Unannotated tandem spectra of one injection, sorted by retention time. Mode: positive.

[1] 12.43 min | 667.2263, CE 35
325.0517 <4> / 415.4140 <7> / 488.1188 <16> / 504.1550 <7> / 507.7064 <4> / 632.4772 <15> / 650.2036 <100>

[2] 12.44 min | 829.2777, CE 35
313.2428 <26> / 325.2693 <70> / 366.8282 <27> / 511.4185 <21> / 521.0603 <73> / 553.7114 <48> / 648.9070 <100> / 713.3776 <19> / 792.3079 <32>

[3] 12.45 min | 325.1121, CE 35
126.9157 <4> / 144.8273 <6> / 162.8044 <13> / 247.0735 <4> / 252.9440 <8> / 258.8285 <13> / 271.0234 <25> / 288.8163 <100> / 306.9717 <12>

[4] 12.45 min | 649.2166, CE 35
223.0681 <4> / 271.0062 <13> / 288.9899 <19> / 309.3439 <3> / 324.9757 <100> / 486.7607 <19>

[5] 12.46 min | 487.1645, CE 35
258.7988 <3> / 271.1589 <6> / 288.8978 <22> / 306.8967 <6> / 324.9572 <100> / 414.9672 <4> / 451.3422 <4> / 468.3743 <5> / 469.3443 <5> / 470.1375 <7>

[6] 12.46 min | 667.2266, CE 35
267.2673 <3> / 289.0023 <16> / 324.9749 <52> / 397.1736 <9> / 398.8546 <7> / 468.2781 <5> / 469.3837 <11> / 486.8619 <35> / 542.5396 <4> / 552.5832 <5> / 596.3605 <6> / 597.5070 <8> / 648.2887 <10> / 649.0530 <100>

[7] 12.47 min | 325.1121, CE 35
162.9752 <8> / 163.8757 <4> / 216.8588 <5> / 249.0485 <4> / 252.9937 <5> / 255.2095 <4> / 258.9462 <6> / 261.0716 <6> / 271.0132 <10> / 273.0838 <31> / 288.8090 <15> / 290.3161 <22> / 290.9220 <100> / 309.1512 <15>

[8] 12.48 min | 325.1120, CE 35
127.0174 <3> / 144.9192 <7> / 162.8167 <11> / 253.0040 <7> / 258.8340 <14> / 270.9404 <25> / 288.8134 <100> / 306.9554 <10>

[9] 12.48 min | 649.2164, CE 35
271.0583 <3> / 288.9751 <18> / 324.9141 <100> / 486.1648 <16> / 486.9358 <16> / 583.3366 <3>

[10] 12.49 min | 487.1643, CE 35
162.8309 <6> / 271.0308 <4> / 289.0356 <22> / 306.7357 <3> / 324.9713 <100> / 415.0777 <3> / 450.9647 <11> / 468.5112 <6>

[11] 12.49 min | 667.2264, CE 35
226.2683 <11> / 288.6942 <8> / 308.3091 <24> / 325.0715 <77> / 450.9332 <7> / 486.4661 <100> / 487.1398 <9> / 504.9479 <14> / 623.6835 <40> / 630.5821 <51> / 633.7253 <24> / 648.8084 <38> / 649.4461 <16> / 650.2081 <18>

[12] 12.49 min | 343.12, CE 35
122.1098 <28> / 134.1418 <44> / 202.2049 <26> / 217.0119 <62> / 225.1293 <100> / 227.0360 <44> / 232.1196 <30> / 294.3182 <57> / 297.2471 <49> / 302.1492 <15> / 324.2755 <95> / 324.9016 <17> / 329.2011 <18>

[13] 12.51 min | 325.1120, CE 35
126.9451 <3> / 144.8954 <7> / 162.8363 <13> / 247.0757 <3> / 253.0426 <8> / 257.9964 <3> / 258.8963 <14> / 271.0134 <27> / 288.3040 <18> / 288.9120 <100> / 307.0373 <12>

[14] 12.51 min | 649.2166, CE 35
288.6932 <7> / 325.0045 <90> / 325.7708 <42> / 366.4432 <12> / 400.6663 <8> / 440.3342 <7> / 469.6787 <15> / 486.7410 <21> / 488.1539 <50> / 613.3381 <21> / 632.1414 <100>

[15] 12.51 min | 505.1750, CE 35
226.2311 <11> / 289.1361 <15> / 289.8311 <5> / 306.2314 <9> / 324.9897 <94> / 342.3716 <47> / 414.3106 <16> / 420.7576 <21> / 426.0816 <6> / 444.1464 <10> / 445.4381 <10> / 470.1321 <6> / 486.5641 <100> / 487.4171 <55>

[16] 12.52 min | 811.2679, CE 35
289.0561 <13> / 324.0939 <24> / 324.9307 <100> / 341.3566 <31> / 356.2116 <14> / 479.5483 <11> / 485.4852 <15> / 486.9744 <82> / 547.5266 <10> / 649.1180 <19> / 701.6509 <12> / 739.6866 <39> / 775.6284 <9> / 793.3293 <55>

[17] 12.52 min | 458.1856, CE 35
206.2644 <11> / 207.0528 <10> / 272.8934 <8> / 274.1332 <6> / 295.1432 <7> / 296.0760 <8> / 312.2531 <6> / 324.9592 <19> / 332.3225 <6> / 412.0782 <8> / 422.3963 <5> / 439.5115 <72> / 440.2571 <100> / 441.2002 <23>

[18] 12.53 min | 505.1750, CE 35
222.0158 <6> / 238.0374 <11> / 273.1685 <10> / 288.7576 <8> / 324.9681 <17> / 326.0717 <37> / 360.6871 <19> / 415.4363 <5> / 416.3462 <9> / 421.1223 <11> / 426.2549 <13> / 478.4932 <23> / 486.3608 <100> / 487.3013 <91>

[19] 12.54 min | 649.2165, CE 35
223.1825 <7> / 224.0410 <6> / 253.2134 <18> / 254.0438 <41> / 260.7651 <12> / 288.9333 <49> / 289.9266 <42> / 316.0843 <43> / 324.8481 <100> / 326.0826 <43> / 486.8740 <32> / 488.0229 <9> / 602.4554 <11> / 631.6945 <24>

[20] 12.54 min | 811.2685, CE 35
243.1143 <23> / 335.1958 <100> / 436.3574 <17> / 480.6772 <7> / 487.1224 <22> / 613.5128 <66> / 648.0971 <38> / 707.6375 <8> / 738.4936 <8> / 757.5892 <20> / 793.3474 <64>

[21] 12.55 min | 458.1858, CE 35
260.1909 <6> / 277.1044 <4> / 280.0316 <14> / 289.2690 <7> / 295.9659 <13> / 395.4497 <4> / 408.9258 <12> / 412.2096 <8> / 422.3400 <8> / 439.9555 <100> / 440.7712 <6>

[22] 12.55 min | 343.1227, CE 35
149.9413 <7> / 164.7948 <11> / 180.9013 <13> / 199.0303 <9> / 237.0920 <8> / 259.9700 <9> / 278.9507 <8> / 288.9091 <20> / 289.9975 <7> / 297.1120 <9> / 306.9404 <43> / 325.1942 <100> / 325.9127 <79> / 334.2874 <10>

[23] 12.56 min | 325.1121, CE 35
145.1932 <10> / 145.9765 <10> / 162.8824 <8> / 163.8652 <12> / 194.0176 <5> / 200.0419 <5> / 216.8504 <4> / 217.9661 <4> / 241.9984 <9> / 259.0988 <9> / 259.9122 <11> / 272.0617 <44> / 289.9424 <100> / 308.2121 <6>

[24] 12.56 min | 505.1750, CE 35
213.8808 <9> / 242.9693 <11> / 269.2287 <13> / 289.1559 <10> / 308.3493 <9> / 325.0388 <100> / 326.2227 <14> / 335.3754 <31> / 343.2911 <29> / 344.3284 <20> / 427.2619 <18> / 470.4179 <18> / 486.4539 <82> / 487.0863 <37>

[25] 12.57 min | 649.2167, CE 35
288.9993 <6> / 324.9227 <100> / 325.9306 <40> / 383.8585 <8> / 470.1707 <31> / 487.1298 <30> / 488.0001 <25> / 613.5757 <14> / 630.9963 <4> / 631.5966 <8> / 632.3973 <9>

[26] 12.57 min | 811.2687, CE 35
288.9955 <47> / 324.9233 <100> / 739.7918 <94>

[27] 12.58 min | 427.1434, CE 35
187.0280 <4> / 198.9624 <12> / 210.9924 <7> / 228.9722 <24> / 247.0146 <20> / 253.0322 <3> / 265.0249 <100> / 288.8357 <12> / 307.1842 <6> / 325.0744 <57> / 360.8494 <9> / 373.0820 <13> / 391.0748 <17> / 409.0833 <16>

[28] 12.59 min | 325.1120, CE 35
128.0522 <6> / 146.0086 <5> / 162.9694 <7> / 163.9442 <10> / 218.1072 <5> / 248.0399 <6> / 254.2354 <10> / 259.3259 <10> / 259.9984 <18> / 269.2551 <11> / 271.8986 <29> / 289.0311 <13> / 289.9068 <100> / 308.1682 <29>

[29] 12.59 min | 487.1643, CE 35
248.1582 <11> / 260.1894 <5> / 271.1634 <13> / 288.7407 <15> / 290.1635 <30> / 307.3796 <5> / 308.2125 <14> / 324.9339 <100> / 325.9155 <85> / 415.7537 <9> / 433.7783 <6> / 452.2731 <16> / 469.7680 <15> / 470.7616 <5>

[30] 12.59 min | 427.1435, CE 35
180.7811 <6> / 198.8065 <6> / 210.8609 <5> / 228.9544 <25> / 246.0594 <5> / 247.0015 <18> / 264.8896 <100> / 270.8865 <6> / 307.0044 <6> / 324.9893 <66> / 366.8347 <7> / 373.0252 <8> / 391.0948 <17> / 408.9265 <5>

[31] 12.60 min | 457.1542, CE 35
146.9876 <20> / 210.8508 <17> / 227.1639 <100> / 247.1157 <13> / 253.0470 <20> / 258.9893 <42> / 277.0811 <22> / 294.8164 <72> / 325.0577 <51> / 396.2223 <48> / 413.2426 <53> / 420.2027 <17> / 421.0899 <89> / 439.3263 <78>

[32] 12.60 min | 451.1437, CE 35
144.8213 <10> / 162.9544 <28> / 213.0943 <36> / 224.9390 <16> / 241.0230 <36> / 253.1974 <21> / 258.9001 <9> / 271.0349 <50> / 288.8834 <100> / 307.0633 <11> / 331.1768 <10> / 385.3284 <16> / 415.1731 <33> / 433.2547 <65>

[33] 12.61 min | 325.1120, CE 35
127.9873 <6> / 144.9496 <6> / 145.9226 <5> / 162.9109 <8> / 163.9295 <6> / 218.0699 <6> / 230.0212 <9> / 241.7432 <6> / 254.2336 <11> / 269.2963 <9> / 271.9959 <27> / 289.2056 <16> / 289.9843 <100> / 308.1791 <27>

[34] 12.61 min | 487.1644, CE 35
200.0899 <5> / 211.1531 <5> / 289.1438 <15> / 289.9586 <21> / 307.9911 <3> / 325.0866 <35> / 326.0913 <100> / 396.3365 <4> / 420.8361 <6> / 428.2485 <4> / 452.0445 <21> / 469.8321 <13> / 470.4710 <16>

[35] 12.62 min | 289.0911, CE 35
127.0079 <31> / 144.9305 <15> / 186.9343 <12> / 193.1241 <8> / 199.0765 <7> / 210.9770 <14> / 223.0188 <12> / 225.0596 <16> / 229.1289 <7> / 241.1277 <9> / 243.0480 <16> / 253.0160 <47> / 261.0964 <7> / 271.0636 <100>

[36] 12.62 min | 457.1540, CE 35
257.1696 <33> / 269.0376 <34> / 276.8553 <14> / 294.7798 <36> / 325.2177 <59> / 367.0294 <16> / 384.7496 <44> / 385.4362 <14> / 391.8082 <9> / 397.1523 <25> / 401.4382 <8> / 420.7391 <29> / 438.3985 <37> / 439.1523 <100>

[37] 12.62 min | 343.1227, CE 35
144.9634 <5> / 148.9821 <4> / 198.9806 <13> / 209.0969 <8> / 229.1489 <4> / 233.2197 <6> / 264.2533 <7> / 283.0102 <9> / 297.3604 <22> / 301.2755 <17> / 306.6863 <15> / 324.1375 <21> / 325.0386 <100> / 333.7430 <10>

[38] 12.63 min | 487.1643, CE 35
207.9012 <10> / 224.0644 <7> / 289.9509 <22> / 303.9058 <8> / 325.0883 <85> / 325.9925 <100> / 343.1525 <7> / 415.8241 <6> / 426.1448 <9> / 434.1950 <9> / 451.4886 <20> / 452.1996 <29> / 469.8365 <32> / 478.2888 <14>

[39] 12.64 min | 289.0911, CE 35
108.9006 <7> / 126.9470 <19> / 144.8886 <14> / 186.9328 <7> / 198.9508 <9> / 211.1075 <16> / 222.9950 <12> / 225.1463 <8> / 229.1214 <10> / 240.9994 <8> / 243.0514 <15> / 253.0135 <38> / 258.9451 <7> / 271.0868 <100>

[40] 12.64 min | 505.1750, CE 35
223.9848 <9> / 288.8423 <13> / 326.0165 <9> / 334.1594 <9> / 343.8324 <42> / 344.7455 <9> / 352.4350 <6> / 362.1166 <15> / 377.1273 <6> / 415.4273 <6> / 416.3916 <6> / 474.5084 <11> / 487.7642 <40> / 488.4620 <100>

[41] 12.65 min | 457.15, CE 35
189.1358 <55> / 294.3492 <31> / 294.9605 <24> / 310.3296 <54> / 325.2125 <100> / 361.3177 <40> / 379.4486 <37> / 427.0995 <26> / 438.1369 <53> / 439.0629 <92> / 440.3481 <23>

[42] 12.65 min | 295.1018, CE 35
132.8336 <5> / 145.1019 <4> / 151.1311 <9> / 199.0694 <18> / 205.0784 <6> / 213.1306 <4> / 221.0046 <8> / 229.0632 <17> / 235.2107 <4> / 246.7735 <4> / 253.2210 <6> / 259.0168 <100> / 266.2752 <5> / 277.1556 <77>

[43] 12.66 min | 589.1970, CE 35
259.0519 <30> / 271.2289 <38> / 324.9185 <100> / 335.1507 <22> / 426.9554 <36>

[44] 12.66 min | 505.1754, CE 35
198.9119 <21> / 202.7892 <16> / 211.1973 <36> / 295.1844 <57> / 344.4228 <52> / 380.3853 <43> / 386.2077 <40> / 407.4007 <100> / 459.2994 <25> / 487.5058 <10>

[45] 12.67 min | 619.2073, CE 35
195.0824 <20> / 291.1081 <19> / 337.4161 <83> / 421.3814 <75> / 429.1563 <52> / 432.3986 <66> / 437.7724 <29> / 457.3918 <94> / 458.4870 <84> / 481.4089 <100> / 515.2413 <39> / 540.4876 <36> / 589.2964 <48> / 600.1586 <48>

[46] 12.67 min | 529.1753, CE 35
205.0231 <86> / 223.0374 <35> / 229.0218 <55> / 271.0167 <46> / 298.1234 <97> / 367.1808 <89> / 409.3205 <38> / 511.3807 <100>

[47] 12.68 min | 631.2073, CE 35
286.8653 <55> / 323.0789 <11> / 451.1515 <100> / 468.6766 <14> / 502.5011 <26> / 523.3102 <23> / 567.2290 <29>

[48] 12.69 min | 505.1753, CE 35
268.1733 <32> / 284.7077 <7> / 296.2524 <26> / 336.8198 <29> / 342.9915 <12> / 344.1937 <28> / 373.4157 <46> / 380.1635 <24> / 393.2970 <16> / 396.2631 <14> / 444.7740 <19> / 476.3033 <9> / 487.2959 <28> / 488.3158 <100>

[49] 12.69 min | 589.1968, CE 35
247.0461 <42> / 279.8281 <21> / 296.2837 <36> / 299.1833 <100> / 370.4048 <82> / 427.0696 <22> / 442.4886 <48> / 478.5790 <25> / 489.3226 <23> / 499.5283 <24> / 516.9919 <53> / 543.3905 <25> / 570.1799 <96> / 571.3978 <41>

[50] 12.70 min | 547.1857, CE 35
222.2526 <70> / 385.3663 <21> / 415.3351 <27> / 457.0577 <65> / 473.2980 <100> / 493.5909 <48> / 528.9128 <31>

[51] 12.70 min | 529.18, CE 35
229.1387 <100> / 317.1666 <26> / 320.3038 <39> / 405.1353 <34> / 443.0008 <70> / 510.3786 <50>

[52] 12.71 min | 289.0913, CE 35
126.9690 <18> / 144.9456 <13> / 162.8965 <9> / 180.8279 <8> / 182.9846 <7> / 201.1468 <7> / 211.0107 <17> / 223.0363 <8> / 229.0492 <20> / 235.0812 <7> / 241.1676 <9> / 243.0251 <17> / 253.1042 <34> / 271.0701 <100>

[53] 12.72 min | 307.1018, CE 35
183.1263 <5> / 199.0171 <8> / 205.1376 <9> / 219.2083 <19> / 225.1870 <9> / 229.1417 <24> / 240.8433 <10> / 243.1501 <9> / 253.0441 <10> / 261.0479 <8> / 263.1743 <9> / 271.1117 <30> / 279.2209 <17> / 289.2006 <100>

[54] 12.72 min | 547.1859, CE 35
241.2474 <13> / 342.1741 <15> / 348.3793 <26> / 409.4437 <25> / 481.1636 <38> / 493.2082 <32> / 511.1194 <100>

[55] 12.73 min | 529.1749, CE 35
203.2160 <100> / 252.8864 <56> / 306.9370 <45> / 357.2679 <40> / 415.1829 <35> / 485.3775 <35> / 511.5301 <42>

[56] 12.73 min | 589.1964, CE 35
281.1855 <71> / 366.7521 <22> / 427.2445 <32> / 474.3063 <36> / 481.3273 <100> / 571.2567 <55>

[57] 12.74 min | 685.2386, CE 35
410.9006 <42> / 487.1434 <32> / 522.9904 <43> / 538.3628 <54> / 559.2957 <20> / 627.2109 <15> / 649.3799 <100> / 667.4805 <61>

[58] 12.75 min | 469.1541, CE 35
252.9883 <7> / 270.8671 <21> / 273.9357 <7> / 289.0291 <41> / 291.0341 <5> / 307.0706 <52> / 324.9433 <82> / 396.7943 <6> / 403.1177 <15> / 409.2931 <6> / 415.1372 <7> / 432.9759 <23> / 451.1237 <100> / 460.3363 <29>

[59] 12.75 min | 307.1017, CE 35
162.9884 <11> / 187.0510 <10> / 197.0221 <12> / 217.1214 <17> / 219.0522 <17> / 225.1633 <10> / 228.9952 <21> / 240.9459 <17> / 242.7491 <18> / 247.1002 <15> / 260.9977 <15> / 271.0587 <15> / 279.2169 <25> / 289.0666 <100>

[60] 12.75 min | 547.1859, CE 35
296.3519 <100> / 297.1936 <31> / 385.0815 <37> / 460.2888 <17> / 469.2720 <29> / 476.3211 <24> / 483.3670 <30> / 499.0812 <15> / 528.8687 <9>

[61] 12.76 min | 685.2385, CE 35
307.8940 <18> / 343.1877 <33> / 360.1790 <19> / 377.4289 <37> / 386.0402 <70> / 449.1761 <22> / 486.9720 <100> / 522.3809 <18> / 564.3677 <42> / 594.4165 <26> / 613.5742 <14> / 636.9499 <23> / 666.7747 <74> / 667.5485 <62>

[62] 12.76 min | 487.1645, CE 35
191.1371 <17> / 195.0319 <19> / 288.8684 <21> / 289.9758 <9> / 291.0059 <16> / 307.0483 <19> / 324.9021 <72> / 325.9052 <51> / 326.9474 <100> / 379.2388 <21> / 429.4202 <8> / 452.1121 <9> / 452.9433 <24> / 471.4679 <26>

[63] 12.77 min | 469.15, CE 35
144.9449 <9> / 258.9761 <3> / 270.9604 <10> / 288.8044 <37> / 306.9717 <36> / 325.0051 <100> / 379.1938 <6> / 403.0971 <4> / 415.0855 <4> / 433.1733 <8> / 442.4431 <7> / 451.1869 <96> / 460.1992 <12>

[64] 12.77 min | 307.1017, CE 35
144.9039 <10> / 153.0301 <10> / 163.0022 <8> / 193.2314 <8> / 199.0719 <12> / 224.9202 <8> / 229.0492 <16> / 243.0473 <19> / 247.1545 <8> / 261.1129 <7> / 265.0640 <9> / 271.1396 <20> / 278.7060 <8> / 289.2010 <100>

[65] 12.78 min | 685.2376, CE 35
218.7983 <14> / 288.9352 <22> / 325.2011 <71> / 485.5001 <35> / 567.0255 <35> / 569.7343 <12> / 577.0557 <100> / 631.3360 <19> / 649.1152 <20> / 666.5572 <31> / 667.3270 <23>

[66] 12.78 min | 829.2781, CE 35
679.5056 <100> / 811.3041 <79>

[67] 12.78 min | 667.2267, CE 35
271.2030 <14> / 325.2405 <30> / 344.0397 <41> / 415.1931 <7> / 431.9502 <14> / 456.4388 <13> / 486.5939 <10> / 487.7615 <53> / 506.2393 <13> / 507.3287 <8> / 588.7012 <25> / 613.9793 <7> / 616.3944 <10> / 650.0870 <100>

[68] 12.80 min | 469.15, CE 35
237.2714 <22> / 289.1140 <100> / 305.8669 <14> / 306.9766 <87> / 307.6788 <16> / 372.9490 <18> / 395.3743 <22> / 408.4258 <54> / 409.2235 <38> / 414.8629 <28> / 433.2026 <42> / 441.2702 <12> / 451.0095 <74>

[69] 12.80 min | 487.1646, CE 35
210.9774 <9> / 253.1606 <12> / 271.0551 <13> / 272.1705 <22> / 282.1422 <10> / 288.9405 <14> / 325.1280 <10> / 326.1718 <44> / 327.0423 <100> / 421.1816 <19> / 426.9560 <23> / 435.1220 <15> / 453.2120 <11> / 471.2560 <47>

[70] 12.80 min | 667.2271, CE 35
229.9666 <20> / 253.9927 <36> / 487.2650 <49> / 506.1068 <26> / 552.5651 <32> / 650.2681 <100>

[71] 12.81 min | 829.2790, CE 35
497.4632 <19> / 742.9587 <80> / 792.6358 <46> / 811.9091 <35> / 816.3892 <100>

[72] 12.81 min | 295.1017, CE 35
161.1806 <7> / 162.9580 <16> / 212.0370 <8> / 229.2000 <10> / 230.9639 <14> / 235.0931 <27> / 241.0966 <7> / 247.0965 <10> / 249.3083 <12> / 252.9715 <10> / 257.7928 <10> / 259.0552 <28> / 267.1490 <38> / 277.1891 <100>

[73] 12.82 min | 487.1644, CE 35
258.7675 <5> / 270.9979 <8> / 289.0272 <12> / 325.0244 <100> / 451.2842 <18> / 469.0793 <6>

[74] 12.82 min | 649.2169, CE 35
271.0305 <17> / 289.0982 <18> / 306.8869 <3> / 325.1325 <100> / 330.0126 <3> / 450.8855 <6> / 468.9982 <7> / 486.4473 <45> / 487.1350 <9> / 572.8880 <7> / 594.9498 <3>

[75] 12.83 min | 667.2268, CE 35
205.0636 <27> / 324.0153 <36> / 325.1046 <43> / 439.3885 <11> / 486.6549 <45> / 646.3444 <23> / 648.9346 <100> / 649.7076 <23>

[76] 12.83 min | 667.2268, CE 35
205.9568 <13> / 288.2755 <14> / 288.9254 <17> / 308.9667 <21> / 325.1801 <24> / 344.2558 <18> / 360.0822 <13> / 377.9120 <12> / 470.8764 <11> / 488.3950 <14> / 497.1065 <16> / 598.8812 <12> / 632.5040 <21> / 650.2958 <100>

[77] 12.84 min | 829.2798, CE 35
309.2532 <36> / 649.0153 <38> / 706.0483 <100> / 810.9181 <64>

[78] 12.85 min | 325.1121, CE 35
126.9836 <7> / 135.0609 <4> / 144.9742 <11> / 162.9131 <17> / 216.8961 <3> / 229.0912 <4> / 240.9475 <4> / 253.0948 <8> / 258.0742 <5> / 258.8069 <19> / 271.0504 <29> / 288.2658 <18> / 288.9032 <100> / 307.0010 <20>

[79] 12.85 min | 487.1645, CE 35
229.0240 <3> / 271.1370 <11> / 289.0795 <13> / 324.9482 <100> / 433.1193 <4> / 451.0039 <12> / 469.0523 <5>

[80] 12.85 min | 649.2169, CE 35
271.2068 <6> / 288.9708 <16> / 307.2333 <4> / 325.0516 <100> / 420.4400 <8> / 427.5202 <7> / 450.9422 <7> / 486.2096 <12> / 486.8815 <35> / 630.8359 <3>

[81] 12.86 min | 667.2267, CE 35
289.0765 <12> / 324.0803 <19> / 325.0776 <9> / 342.9481 <8> / 403.2859 <8> / 460.4669 <66> / 473.1378 <7> / 486.9955 <42> / 623.3246 <7> / 631.1775 <13> / 637.3493 <14> / 648.2053 <10> / 649.1249 <100> / 651.3104 <24>

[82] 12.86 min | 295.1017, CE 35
145.0591 <5> / 162.8958 <12> / 169.1891 <3> / 181.0002 <6> / 187.1237 <7> / 231.2124 <3> / 235.0821 <16> / 241.2327 <7> / 246.8147 <7> / 249.1158 <15> / 258.9260 <67> / 265.0193 <6> / 266.9746 <10> / 277.0255 <100>

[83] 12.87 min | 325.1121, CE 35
127.0000 <4> / 144.9399 <8> / 162.8105 <15> / 216.9220 <4> / 229.0642 <3> / 240.9601 <5> / 252.9961 <7> / 258.1370 <4> / 258.8524 <15> / 270.9826 <23> / 288.8292 <100> / 307.0996 <13>

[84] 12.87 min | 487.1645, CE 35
271.1434 <5> / 288.8527 <21> / 306.9271 <3> / 325.0314 <100> / 450.4012 <3> / 451.0968 <7>

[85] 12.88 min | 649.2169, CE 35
271.0187 <9> / 288.2987 <10> / 289.0344 <8> / 306.9394 <7> / 325.0562 <100> / 468.2615 <4> / 486.2051 <7> / 486.9778 <21> / 612.9170 <9>

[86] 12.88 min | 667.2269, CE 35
273.1349 <13> / 288.8774 <6> / 324.8812 <39> / 481.5847 <7> / 486.3326 <20> / 487.2499 <42> / 504.3674 <9> / 505.2258 <8> / 581.1044 <34> / 613.2881 <7> / 623.2607 <8> / 631.3232 <12> / 649.0120 <100> / 650.4420 <26>

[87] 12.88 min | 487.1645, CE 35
253.2476 <18> / 260.9473 <24> / 288.8223 <15> / 290.9809 <18> / 308.1123 <10> / 308.9648 <16> / 325.0428 <60> / 325.9408 <21> / 327.0958 <100> / 345.3017 <9> / 452.2901 <12> / 452.9618 <56> / 471.1894 <53> / 471.9595 <12>

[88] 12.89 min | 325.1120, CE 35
126.9760 <5> / 144.9128 <8> / 228.9734 <4> / 241.0401 <3> / 247.0436 <3> / 253.0185 <7> / 258.8571 <16> / 271.0367 <22> / 288.8163 <100> / 307.0823 <17>

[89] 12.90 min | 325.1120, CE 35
127.0457 <5> / 144.9016 <8> / 162.9694 <6> / 218.9370 <6> / 249.0314 <6> / 255.0443 <8> / 258.9350 <6> / 261.0480 <13> / 271.1007 <5> / 273.1220 <25> / 281.0849 <4> / 288.7679 <12> / 290.9359 <100> / 309.2234 <44>

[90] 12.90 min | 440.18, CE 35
244.0971 <4> / 278.3378 <14> / 385.4330 <3> / 422.2445 <100>

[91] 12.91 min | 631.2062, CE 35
288.7004 <24> / 307.0556 <24> / 309.3084 <14> / 324.7236 <59> / 367.2697 <37> / 377.6599 <12> / 397.0628 <14> / 455.2659 <13> / 467.4113 <19> / 468.4896 <18> / 469.3647 <11> / 487.0527 <14> / 509.7801 <11> / 613.1556 <100>

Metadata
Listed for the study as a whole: food metagenome, blank sample
Acquired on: LTQ-FT (Thermo Fisher Scientific)
This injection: organism: food metagenome; food: Honey
Title: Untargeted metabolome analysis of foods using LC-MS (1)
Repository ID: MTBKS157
